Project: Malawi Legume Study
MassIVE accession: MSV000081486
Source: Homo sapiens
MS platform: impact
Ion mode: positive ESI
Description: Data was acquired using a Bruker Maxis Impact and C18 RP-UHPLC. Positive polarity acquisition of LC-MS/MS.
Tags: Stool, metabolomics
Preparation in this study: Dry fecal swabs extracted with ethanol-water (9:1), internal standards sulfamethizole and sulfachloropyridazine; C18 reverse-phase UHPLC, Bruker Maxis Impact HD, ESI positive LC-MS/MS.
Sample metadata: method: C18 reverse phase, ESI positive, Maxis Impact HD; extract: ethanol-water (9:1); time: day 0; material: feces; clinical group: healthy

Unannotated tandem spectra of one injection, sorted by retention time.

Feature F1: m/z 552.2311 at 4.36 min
154.930(5%)
251.098(5%)
363.075(4%)
395.226(18%)
411.223(6%)
413.238(46%)
414.243(12%)
415.238(7%)
431.246(24%)
432.245(5%)
493.195(21%)
494.197(5%)
511.202(35%)
512.207(16%)
529.213(100%)
530.214(31%)
531.216(15%)
548.241(4%)

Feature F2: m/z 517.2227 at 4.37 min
104.092(5%)
127.039(5%)
142.939(100%)
144.931(6%)
160.950(9%)
215.178(5%)
225.140(7%)
242.117(5%)
245.934(7%)
272.075(5%)
299.158(6%)
357.273(8%)
369.149(5%)
417.324(6%)
443.669(5%)
485.329(5%)
510.906(7%)
517.217(52%)

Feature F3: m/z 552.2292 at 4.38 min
175.150(6%)
263.096(5%)
269.104(10%)
283.118(5%)
395.227(33%)
396.229(6%)
413.237(63%)
414.230(12%)
431.248(38%)
449.250(8%)
493.190(38%)
494.195(10%)
511.202(37%)
512.207(19%)
513.220(12%)
529.212(100%)
530.222(46%)
531.218(13%)

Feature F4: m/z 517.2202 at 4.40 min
109.097(7%)
142.939(100%)
145.125(7%)
151.091(7%)
160.951(13%)
162.094(8%)
166.088(8%)
203.183(8%)
206.019(6%)
208.122(7%)
258.998(12%)
269.980(6%)
290.062(7%)
386.837(7%)
416.047(7%)
457.109(6%)
514.400(11%)
517.218(61%)

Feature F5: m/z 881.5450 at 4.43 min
163.151(5%)
319.243(9%)
337.258(10%)
338.247(8%)
355.263(100%)
356.271(19%)
357.271(15%)
373.277(96%)
374.281(40%)
375.276(8%)
391.292(12%)
392.288(6%)
397.268(5%)
409.298(61%)
410.298(24%)
783.568(8%)
784.588(5%)
881.542(6%)

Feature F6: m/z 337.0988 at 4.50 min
85.031(55%)
88.044(52%)
134.013(55%)
203.158(81%)
203.998(83%)
205.080(69%)
211.145(88%)
249.140(64%)
251.092(52%)
262.054(71%)
265.083(76%)
274.062(79%)
284.102(81%)
287.100(81%)
301.173(55%)
319.196(57%)
324.090(79%)
335.179(100%)

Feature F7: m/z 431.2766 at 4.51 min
119.093(2%)
120.083(2%)
133.109(2%)
186.105(2%)
187.152(6%)
220.970(2%)
255.214(2%)
266.281(3%)
270.096(2%)
295.245(3%)
353.940(3%)
378.261(3%)
381.138(3%)
382.235(3%)
393.212(2%)
410.717(4%)
429.260(20%)
431.277(100%)

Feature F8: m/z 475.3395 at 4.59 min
128.100(9%)
144.106(8%)
203.091(7%)
223.115(7%)
225.105(9%)
264.926(13%)
279.134(7%)
295.285(7%)
314.067(9%)
330.656(7%)
358.275(9%)
423.998(7%)
426.517(7%)
426.997(8%)
431.281(15%)
460.346(8%)
473.320(14%)
475.338(100%)

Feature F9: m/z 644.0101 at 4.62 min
204.175(9%)
240.025(8%)
287.711(13%)
293.972(7%)
294.981(10%)
328.043(9%)
358.100(7%)
379.143(7%)
418.265(11%)
448.316(6%)
464.012(7%)
487.245(8%)
498.551(7%)
555.043(8%)
602.026(13%)
634.775(7%)
640.996(14%)
644.009(100%)

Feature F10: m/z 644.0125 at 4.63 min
242.915(5%)
253.094(5%)
268.953(6%)
299.143(7%)
353.935(6%)
356.155(6%)
362.313(6%)
429.073(5%)
519.254(6%)
520.012(7%)
556.258(5%)
559.675(7%)
582.021(6%)
606.250(5%)
620.571(6%)
626.795(6%)
641.013(12%)
644.011(100%)

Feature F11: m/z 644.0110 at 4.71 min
88.042(6%)
129.101(7%)
164.912(6%)
214.150(6%)
229.199(6%)
267.063(6%)
299.104(7%)
419.959(6%)
457.558(6%)
475.218(5%)
477.211(8%)
480.280(5%)
498.553(6%)
560.684(6%)
572.173(5%)
602.025(10%)
633.120(7%)
644.009(100%)

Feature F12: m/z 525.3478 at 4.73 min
88.042(15%)
140.071(11%)
155.009(21%)
175.150(20%)
215.060(10%)
229.048(10%)
247.163(14%)
259.051(11%)
339.290(13%)
341.305(20%)
346.105(10%)
357.278(100%)
358.284(34%)
359.283(17%)
444.309(10%)
474.326(10%)
506.348(11%)
509.311(11%)

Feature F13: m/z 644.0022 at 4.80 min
170.101(5%)
252.182(6%)
299.131(6%)
312.042(7%)
348.979(9%)
391.076(5%)
452.302(6%)
476.929(5%)
479.990(6%)
513.841(5%)
522.488(11%)
545.741(5%)
551.193(9%)
556.252(6%)
602.033(8%)
607.077(7%)
641.002(19%)
644.005(100%)

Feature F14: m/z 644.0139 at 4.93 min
107.083(9%)
180.107(9%)
224.975(13%)
282.127(9%)
315.098(10%)
323.020(10%)
337.211(9%)
430.294(9%)
474.170(9%)
483.292(11%)
596.925(10%)
598.569(10%)
602.018(15%)
602.066(9%)
624.956(9%)
628.065(9%)
640.920(12%)
644.012(100%)

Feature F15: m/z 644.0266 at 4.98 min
210.060(100%)
222.031(78%)
355.094(81%)
369.146(86%)
394.010(92%)
442.071(86%)
444.846(100%)
495.103(86%)
501.270(83%)
505.532(75%)
516.085(78%)
520.429(78%)
526.605(75%)
534.194(89%)
553.427(81%)
553.884(81%)
580.713(83%)
602.014(92%)

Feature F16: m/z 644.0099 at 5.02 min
86.094(5%)
170.056(6%)
204.086(6%)
235.089(6%)
296.986(9%)
327.107(6%)
328.137(6%)
373.133(6%)
412.059(6%)
416.919(6%)
428.887(6%)
493.986(6%)
586.046(7%)
622.037(6%)
641.018(6%)
641.933(6%)
642.234(11%)
644.007(100%)

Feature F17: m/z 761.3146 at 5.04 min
118.982(4%)
180.103(5%)
212.101(4%)
227.163(3%)
241.137(10%)
257.133(4%)
271.134(3%)
297.126(4%)
299.138(100%)
299.299(3%)
300.142(22%)
301.156(3%)
341.160(4%)
475.170(89%)
476.180(21%)
477.179(4%)
686.088(4%)
759.212(4%)

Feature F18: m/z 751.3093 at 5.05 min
219.045(7%)
238.926(6%)
247.031(8%)
260.979(8%)
328.025(8%)
377.033(8%)
390.906(7%)
437.144(11%)
437.194(100%)
438.198(36%)
439.206(14%)
440.480(6%)
472.515(8%)
645.023(8%)
674.875(6%)
688.723(7%)
707.839(6%)
714.086(7%)

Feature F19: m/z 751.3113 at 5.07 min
126.946(9%)
129.051(9%)
166.983(11%)
220.030(9%)
299.140(24%)
305.150(11%)
310.012(9%)
345.146(9%)
356.425(11%)
374.059(9%)
403.750(9%)
437.190(100%)
438.200(26%)
515.027(9%)
698.025(11%)
705.096(11%)
710.082(12%)
749.236(11%)

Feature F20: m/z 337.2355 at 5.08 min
126.021(19%)
134.986(16%)
139.055(17%)
159.041(29%)
171.086(17%)
177.085(16%)
188.148(19%)
201.001(16%)
222.077(20%)
236.956(16%)
238.040(28%)
249.054(16%)
260.043(18%)
265.094(23%)
277.212(25%)
317.122(16%)
325.164(25%)
337.234(100%)

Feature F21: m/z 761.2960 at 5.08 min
168.022(2%)
223.121(3%)
226.113(3%)
241.136(11%)
242.136(3%)
271.141(6%)
297.122(5%)
299.140(80%)
300.140(24%)
301.151(4%)
438.507(3%)
457.169(4%)
475.170(100%)
476.178(23%)
622.032(3%)
698.014(3%)
759.292(4%)
761.301(12%)

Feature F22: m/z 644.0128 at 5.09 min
231.010(9%)
232.122(11%)
252.997(9%)
258.019(9%)
287.141(15%)
293.853(11%)
349.212(9%)
353.031(9%)
370.996(12%)
388.174(13%)
467.850(9%)
484.835(9%)
503.008(11%)
525.020(14%)
559.012(13%)
602.018(19%)
641.505(11%)
644.009(100%)

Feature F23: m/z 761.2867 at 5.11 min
180.103(4%)
182.097(4%)
227.921(3%)
241.131(17%)
242.136(6%)
271.144(3%)
287.138(7%)
299.138(79%)
300.135(11%)
301.159(6%)
429.171(4%)
457.167(6%)
474.919(3%)
475.172(100%)
476.173(19%)
477.180(8%)
585.256(4%)
759.285(4%)

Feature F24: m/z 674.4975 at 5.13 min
200.975(84%)
202.123(86%)
220.024(73%)
233.167(100%)
283.062(68%)
481.439(73%)
506.996(76%)
537.987(68%)
543.457(76%)
577.223(92%)
593.778(76%)
601.620(84%)
603.478(70%)
621.845(70%)
626.839(86%)
632.705(84%)
664.013(70%)
664.404(95%)

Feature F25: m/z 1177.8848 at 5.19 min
195.138(2%)
339.269(3%)
357.279(100%)
358.282(26%)
359.286(3%)
375.290(10%)
376.293(2%)
785.593(28%)
786.596(15%)
787.601(4%)

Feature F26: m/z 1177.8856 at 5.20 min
275.202(2%)
339.268(3%)
357.279(100%)
358.282(25%)
359.284(3%)
375.289(10%)
376.295(2%)
785.593(33%)
786.595(17%)
787.599(5%)

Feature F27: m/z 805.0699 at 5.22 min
149.125(2%)
357.278(17%)
358.283(7%)
375.295(3%)
413.243(3%)
415.284(100%)
416.285(13%)
417.279(4%)
431.253(4%)
433.296(25%)
434.299(7%)
449.255(8%)

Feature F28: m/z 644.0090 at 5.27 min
101.060(8%)
178.993(8%)
299.151(11%)
330.679(11%)
367.326(8%)
436.133(10%)
505.136(10%)
606.190(8%)
610.522(10%)
613.937(8%)
620.657(11%)
637.620(15%)
640.959(8%)
641.029(19%)
641.352(10%)
642.366(10%)
642.459(15%)
644.007(100%)

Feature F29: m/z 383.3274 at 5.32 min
81.072(18%)
119.087(12%)
135.115(18%)
158.094(11%)
162.998(9%)
163.148(11%)
177.160(10%)
179.019(8%)
215.174(18%)
216.184(10%)
227.180(14%)
231.165(12%)
252.291(10%)
301.251(12%)
365.315(20%)
368.300(12%)
371.087(11%)
383.331(100%)

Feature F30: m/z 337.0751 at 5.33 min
111.123(40%)
141.013(30%)
141.038(34%)
183.085(19%)
205.120(18%)
223.020(25%)
229.116(25%)
229.168(25%)
247.125(48%)
253.122(23%)
258.065(19%)
265.131(100%)
283.144(31%)
293.125(21%)
296.854(19%)
322.280(30%)
331.218(32%)
335.187(44%)

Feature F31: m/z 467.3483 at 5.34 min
111.056(9%)
185.093(51%)
207.107(10%)
300.138(11%)
328.058(9%)
393.176(11%)
395.297(38%)
406.942(9%)
413.300(13%)
414.301(10%)
417.041(11%)
420.848(10%)
421.205(10%)
436.537(10%)
447.214(10%)
464.285(10%)
465.318(18%)
467.355(100%)

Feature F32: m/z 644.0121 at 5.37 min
83.012(5%)
190.949(5%)
269.143(5%)
287.070(5%)
338.112(5%)
391.023(6%)
509.057(5%)
509.166(5%)
519.013(6%)
523.059(5%)
558.339(5%)
561.752(5%)
590.199(5%)
603.164(5%)
633.434(7%)
641.015(10%)
642.350(5%)
644.015(100%)

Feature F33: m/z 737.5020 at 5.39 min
117.999(4%)
166.090(4%)
218.968(4%)
301.079(4%)
315.020(5%)
345.913(4%)
354.096(4%)
390.969(4%)
409.109(4%)
434.180(4%)
450.891(4%)
594.995(5%)
639.083(6%)
649.782(4%)
692.671(4%)
707.512(5%)
716.759(4%)
737.504(100%)

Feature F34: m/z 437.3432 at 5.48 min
123.031(8%)
155.085(10%)
156.091(8%)
175.128(8%)
209.139(9%)
230.802(7%)
245.176(6%)
264.019(6%)
311.141(7%)
357.172(7%)
372.005(7%)
376.965(6%)
383.288(13%)
385.141(7%)
387.898(7%)
389.073(8%)
435.317(13%)
437.348(100%)

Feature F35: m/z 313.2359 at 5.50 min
74.996(8%)
83.085(14%)
97.103(7%)
147.119(7%)
149.064(33%)
160.120(12%)
161.963(7%)
213.112(6%)
228.921(7%)
239.946(7%)
254.138(10%)
263.095(8%)
264.975(8%)
268.946(8%)
270.276(9%)
277.220(8%)
294.246(8%)
313.233(100%)

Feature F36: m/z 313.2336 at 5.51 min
77.003(9%)
101.022(10%)
105.033(19%)
111.058(7%)
130.085(12%)
149.060(62%)
213.042(7%)
225.056(9%)
238.158(7%)
248.898(7%)
255.081(6%)
268.266(6%)
268.929(9%)
291.174(7%)
293.212(34%)
299.105(8%)
305.876(7%)
313.234(100%)

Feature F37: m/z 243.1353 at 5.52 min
116.998(4%)
144.107(3%)
154.985(4%)
163.092(4%)
175.039(3%)
195.937(4%)
208.964(3%)
213.045(3%)
215.024(3%)
243.135(100%)

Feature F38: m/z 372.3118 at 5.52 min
85.030(36%)
132.050(10%)
144.067(9%)
146.057(12%)
155.160(11%)
189.169(9%)
211.145(14%)
268.262(12%)
288.982(9%)
299.008(10%)
301.950(12%)
312.200(11%)
313.242(23%)
336.293(9%)
349.011(23%)
354.294(20%)
370.291(19%)
372.316(100%)

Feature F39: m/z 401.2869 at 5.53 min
94.066(11%)
227.148(11%)
239.229(9%)
264.271(12%)
278.281(11%)
299.139(13%)
306.280(27%)
321.304(11%)
324.294(18%)
348.284(11%)
354.305(16%)
366.300(43%)
368.305(13%)
383.328(13%)
384.314(100%)
386.333(13%)
399.311(32%)
401.293(93%)

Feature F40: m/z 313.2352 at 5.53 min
86.097(10%)
99.078(8%)
129.067(7%)
149.030(10%)
149.061(32%)
155.071(8%)
175.021(7%)
176.996(10%)
181.155(7%)
187.108(7%)
236.106(9%)
247.204(8%)
256.151(10%)
270.289(11%)
284.077(8%)
286.110(11%)
293.213(15%)
313.233(100%)

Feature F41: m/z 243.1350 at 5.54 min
125.032(7%)
175.037(5%)
175.117(7%)
207.141(7%)
217.936(8%)
218.062(5%)
220.029(5%)
243.135(100%)

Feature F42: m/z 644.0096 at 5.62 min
128.952(8%)
172.949(11%)
190.955(13%)
198.911(8%)
213.971(12%)
279.074(9%)
400.089(9%)
417.091(8%)
495.819(9%)
539.276(52%)
557.290(38%)
558.284(19%)
580.328(10%)
598.313(29%)
599.317(10%)
616.290(8%)
624.280(10%)
644.013(100%)

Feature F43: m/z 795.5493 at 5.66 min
139.066(3%)
142.935(6%)
157.004(3%)
160.941(4%)
173.139(3%)
233.023(3%)
366.131(3%)
377.066(3%)
413.127(3%)
506.234(3%)
518.916(3%)
637.675(3%)
651.036(3%)
661.707(3%)
793.192(3%)
793.312(4%)
793.391(4%)
795.548(100%)

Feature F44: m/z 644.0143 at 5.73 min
121.105(10%)
154.936(13%)
172.946(51%)
190.958(25%)
213.968(14%)
255.220(12%)
278.106(11%)
507.375(10%)
539.264(26%)
540.270(32%)
557.274(65%)
558.287(19%)
558.329(15%)
593.309(11%)
598.301(19%)
616.313(13%)
621.310(12%)
644.007(100%)

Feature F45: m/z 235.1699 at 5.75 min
105.033(12%)
129.058(7%)
133.967(8%)
139.006(10%)
141.959(6%)
167.045(7%)
179.112(7%)
180.122(9%)
190.954(11%)
191.035(6%)
212.148(8%)
228.970(6%)
235.172(100%)

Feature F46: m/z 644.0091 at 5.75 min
136.919(17%)
172.943(10%)
190.957(16%)
195.963(10%)
208.960(10%)
213.973(18%)
367.344(9%)
539.265(12%)
540.269(10%)
557.276(40%)
557.318(12%)
559.283(18%)
575.289(10%)
580.305(12%)
593.307(12%)
598.302(13%)
616.319(34%)
644.012(100%)

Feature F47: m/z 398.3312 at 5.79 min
85.028(99%)
101.073(34%)
103.050(26%)
115.962(25%)
143.012(35%)
171.143(26%)
219.210(29%)
239.154(36%)
244.988(28%)
299.134(30%)
331.952(27%)
337.204(29%)
366.994(33%)
373.934(28%)
377.001(33%)
378.001(27%)
379.734(28%)
396.313(100%)

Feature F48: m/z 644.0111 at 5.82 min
136.924(12%)
154.934(17%)
164.917(9%)
213.968(12%)
368.338(7%)
372.173(8%)
539.266(39%)
540.276(10%)
541.262(8%)
557.284(25%)
558.283(27%)
580.292(10%)
582.323(8%)
598.317(21%)
600.318(8%)
621.335(18%)
622.333(9%)
644.010(100%)

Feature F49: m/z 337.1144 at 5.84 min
181.102(62%)
184.139(72%)
185.131(78%)
215.997(59%)
228.977(66%)
242.955(75%)
244.078(69%)
261.936(72%)
280.044(100%)
301.148(69%)
308.122(88%)
335.107(72%)
335.236(59%)

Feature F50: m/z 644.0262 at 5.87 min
136.921(27%)
154.935(15%)
164.981(14%)
171.000(13%)
172.945(16%)
173.089(13%)
175.121(15%)
208.967(14%)
213.975(20%)
539.273(53%)
557.284(100%)
559.277(14%)
580.316(17%)
589.016(15%)
598.323(18%)
616.320(31%)
621.319(18%)
622.335(14%)

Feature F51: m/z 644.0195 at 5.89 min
136.921(9%)
154.930(15%)
171.010(12%)
171.967(12%)
199.122(10%)
317.060(11%)
327.082(9%)
345.252(9%)
354.031(9%)
539.195(15%)
539.266(30%)
541.278(18%)
557.287(26%)
559.277(11%)
575.294(18%)
575.693(11%)
641.085(13%)
644.023(100%)

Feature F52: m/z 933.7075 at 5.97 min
243.091(4%)
261.102(9%)
319.197(7%)
337.204(47%)
338.209(10%)
339.208(3%)
343.222(7%)
355.216(100%)
356.219(20%)
357.220(2%)
373.226(13%)
635.456(100%)
636.458(32%)
637.459(9%)

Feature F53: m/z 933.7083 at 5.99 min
225.078(3%)
243.092(4%)
261.101(10%)
262.104(4%)
319.194(10%)
320.199(3%)
337.209(43%)
338.210(10%)
343.222(6%)
355.216(100%)
356.222(17%)
357.216(6%)
359.215(4%)
373.225(8%)
635.453(95%)
636.460(49%)
637.468(15%)
638.473(4%)

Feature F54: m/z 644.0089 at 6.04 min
81.036(6%)
98.981(7%)
154.932(7%)
249.092(11%)
273.265(6%)
274.073(7%)
286.899(8%)
317.070(9%)
317.305(8%)
539.273(15%)
540.291(7%)
550.054(6%)
558.263(8%)
582.305(8%)
602.485(8%)
605.946(8%)
613.308(7%)
644.013(100%)

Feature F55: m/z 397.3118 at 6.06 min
85.030(29%)
97.067(22%)
206.863(23%)
219.180(23%)
224.111(28%)
296.290(22%)
299.171(30%)
304.302(20%)
329.259(23%)
355.225(31%)
372.195(21%)
378.277(29%)
379.308(26%)
380.330(21%)
387.274(22%)
395.161(29%)
395.328(35%)
397.311(100%)

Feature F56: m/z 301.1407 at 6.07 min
113.059(13%)
125.001(7%)
144.098(10%)
145.064(10%)
157.087(7%)
193.171(12%)
211.175(9%)
230.993(10%)
237.877(8%)
246.083(8%)
274.890(9%)
277.189(7%)
282.246(7%)
283.141(7%)
283.278(9%)
285.062(7%)
286.124(9%)
301.144(100%)

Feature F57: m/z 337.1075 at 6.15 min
139.975(2%)
145.017(4%)
173.000(3%)
174.969(4%)
238.067(3%)
239.132(3%)
250.890(5%)
258.058(3%)
266.018(4%)
271.105(4%)
275.155(3%)
287.126(3%)
288.166(3%)
296.132(3%)
309.135(5%)
315.266(3%)
335.143(3%)
337.105(100%)

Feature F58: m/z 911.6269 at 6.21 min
104.113(4%)
257.151(3%)
292.225(3%)
313.151(3%)
318.948(3%)
353.084(3%)
406.991(3%)
518.328(4%)
519.211(4%)
603.638(3%)
725.903(3%)
743.227(3%)
779.474(3%)
866.786(5%)
894.616(4%)
907.723(4%)
909.610(3%)
911.625(100%)

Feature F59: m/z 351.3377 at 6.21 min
99.984(4%)
116.985(5%)
121.076(4%)
123.091(5%)
184.072(8%)
207.957(4%)
219.184(4%)
228.946(4%)
279.202(4%)
293.129(4%)
308.996(3%)
329.127(4%)
333.330(21%)
346.172(3%)
347.174(4%)
349.235(4%)
349.331(3%)
351.337(100%)

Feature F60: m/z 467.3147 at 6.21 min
215.025(8%)
215.078(7%)
227.172(7%)
233.018(6%)
264.079(6%)
277.154(8%)
319.982(7%)
327.273(7%)
327.676(7%)
356.899(7%)
407.122(7%)
416.190(10%)
420.908(7%)
449.169(8%)
450.497(10%)
451.836(8%)
460.059(11%)
467.310(100%)

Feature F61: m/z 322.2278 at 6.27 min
85.100(13%)
95.085(8%)
107.052(5%)
112.028(48%)
121.034(17%)
123.103(4%)
131.004(8%)
167.018(6%)
211.205(6%)
217.129(79%)
223.050(31%)
267.158(6%)
285.171(8%)
285.240(10%)
303.187(46%)
304.186(9%)
305.183(6%)
322.229(100%)

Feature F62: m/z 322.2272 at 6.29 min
83.078(6%)
85.104(5%)
99.014(11%)
109.102(6%)
112.028(30%)
121.032(14%)
149.014(12%)
217.025(7%)
217.129(34%)
223.047(15%)
285.175(9%)
285.243(19%)
286.184(5%)
303.190(12%)
305.165(9%)
316.660(7%)
320.228(7%)
322.229(100%)

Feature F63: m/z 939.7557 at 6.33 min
321.211(7%)
339.222(32%)
340.224(8%)
345.237(12%)
357.232(42%)
358.235(7%)
375.242(21%)
376.246(4%)
639.488(100%)
640.492(40%)
641.495(10%)

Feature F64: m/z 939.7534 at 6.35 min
321.210(7%)
339.220(41%)
340.224(9%)
345.236(5%)
357.232(48%)
358.233(10%)
359.241(2%)
375.241(24%)
376.245(4%)
639.487(100%)
640.491(41%)
641.475(14%)
642.473(2%)

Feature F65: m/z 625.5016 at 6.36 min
245.938(3%)
247.935(2%)
289.942(2%)
323.256(11%)
325.235(22%)
326.238(3%)
331.954(3%)
393.973(2%)
540.005(6%)
622.030(100%)
623.032(28%)

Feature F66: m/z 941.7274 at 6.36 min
303.190(6%)
321.212(11%)
325.236(8%)
339.222(66%)
340.222(12%)
345.237(16%)
355.212(5%)
357.233(60%)
358.234(16%)
375.242(48%)
376.244(11%)
639.490(83%)
640.489(41%)
641.333(5%)
641.469(100%)
642.473(29%)
643.477(11%)
644.016(7%)

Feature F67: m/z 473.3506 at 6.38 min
112.026(15%)
134.030(16%)
146.104(15%)
176.977(12%)
248.131(13%)
262.193(18%)
305.228(15%)
320.157(20%)
321.975(15%)
322.228(100%)
322.730(68%)
323.222(14%)
324.208(12%)
359.216(13%)
411.186(12%)
429.284(12%)
470.395(13%)
471.336(18%)

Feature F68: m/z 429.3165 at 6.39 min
85.026(13%)
103.062(7%)
166.078(8%)
174.040(8%)
224.921(8%)
301.143(9%)
321.196(11%)
325.217(9%)
343.215(9%)
362.230(8%)
376.250(17%)
385.038(7%)
388.200(8%)
407.217(11%)
426.329(11%)
426.360(17%)
427.363(21%)
429.318(100%)

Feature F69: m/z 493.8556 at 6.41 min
104.108(28%)
117.090(8%)
124.075(9%)
125.003(13%)
140.070(7%)
184.074(100%)
185.077(7%)
268.148(7%)
305.249(7%)
314.280(7%)
316.111(7%)
417.037(11%)
427.094(8%)
441.031(8%)
443.310(8%)
459.709(7%)
472.246(7%)
478.334(16%)

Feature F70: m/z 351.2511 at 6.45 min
81.072(16%)
90.979(13%)
95.009(14%)
118.984(16%)
123.076(16%)
141.122(12%)
177.160(12%)
184.077(17%)
230.153(17%)
251.208(12%)
256.898(13%)
264.266(17%)
293.862(18%)
295.711(14%)
333.329(46%)
334.326(26%)
349.319(16%)
351.252(100%)

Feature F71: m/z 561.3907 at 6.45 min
184.076(8%)
243.036(6%)
248.101(10%)
267.040(6%)
297.128(7%)
329.195(8%)
367.218(7%)
377.210(6%)
389.152(7%)
390.904(8%)
401.244(7%)
499.249(9%)
519.048(6%)
543.352(6%)
558.448(7%)
559.018(6%)
559.527(7%)
561.399(100%)

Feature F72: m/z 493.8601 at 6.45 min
76.037(16%)
117.095(12%)
124.998(13%)
132.001(13%)
133.084(14%)
155.016(16%)
163.902(17%)
184.076(100%)
185.077(15%)
299.153(18%)
313.271(34%)
348.225(13%)
371.263(14%)
389.372(14%)
395.227(13%)
401.287(13%)
485.834(17%)
491.259(19%)

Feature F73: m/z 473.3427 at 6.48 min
133.097(8%)
146.114(10%)
167.071(10%)
177.059(7%)
244.885(7%)
319.313(9%)
323.082(7%)
329.141(8%)
356.860(7%)
357.061(7%)
366.238(11%)
411.345(7%)
413.178(7%)
429.042(7%)
432.749(9%)
435.117(7%)
471.283(10%)
473.344(100%)

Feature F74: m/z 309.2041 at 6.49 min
125.020(7%)
141.002(7%)
151.039(6%)
162.114(7%)
178.049(6%)
193.088(7%)
218.867(7%)
230.056(6%)
241.076(7%)
241.912(7%)
250.185(6%)
251.131(12%)
268.954(8%)
284.066(7%)
290.886(7%)
307.257(7%)
307.315(9%)
309.203(100%)
